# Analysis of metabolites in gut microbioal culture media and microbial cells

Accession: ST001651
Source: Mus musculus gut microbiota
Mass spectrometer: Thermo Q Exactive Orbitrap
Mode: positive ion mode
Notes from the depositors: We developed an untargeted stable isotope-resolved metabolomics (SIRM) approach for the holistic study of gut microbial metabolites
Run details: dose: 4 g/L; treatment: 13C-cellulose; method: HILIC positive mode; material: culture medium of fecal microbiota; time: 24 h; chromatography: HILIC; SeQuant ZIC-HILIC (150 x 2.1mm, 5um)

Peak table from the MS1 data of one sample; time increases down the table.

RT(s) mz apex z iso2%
255 268.103 1.3e6 - -
255 257.113 1.3e6 - -
255 244.129 7.3e5 - -
255 290.170 7.2e5 - -
255 230.094 6.5e5 - -
255 297.003 5.4e5 - -
255 189.087 5.1e5 - -
257 158.096 2.7e6 - -
257 132.097 2.3e6 - -
257 85.040 7.4e5 - -
257 122.009 6.2e5 - -
257 388.153 6.0e5 - -
257 241.075 5.9e5 - -
257 430.207 5.8e5 - -
257 188.070 5.5e5 - -
257 299.123 5.2e5 - -
258 331.197 2.0e6 1 -
258 122.096 4.7e5 - -
258 208.083 4.7e5 - -
259 151.061 3.2e6 1 -
259 253.129 1.9e6 - -
259 225.123 1.6e6 - -
259 236.102 1.4e6 - -
259 207.087 1.4e6 - -
259 365.181 7.9e5 - -
259 246.137 5.7e5 - -
261 115.087 3.3e6 - -
261 251.113 2.3e6 - -
261 132.143 1.0e6 - -
261 152.984 7.7e5 - -
261 101.071 6.5e5 - -
262 132.097 3.2e6 - -
262 278.113 2.4e6 1 -
262 181.072 1.7e6 - -
262 500.234 9.4e5 - -
262 120.076 7.3e5 - -
262 131.070 4.6e5 - -
264 173.128 3.0e6 1 -
264 132.061 1.0e6 - -
264 148.097 9.9e5 - -
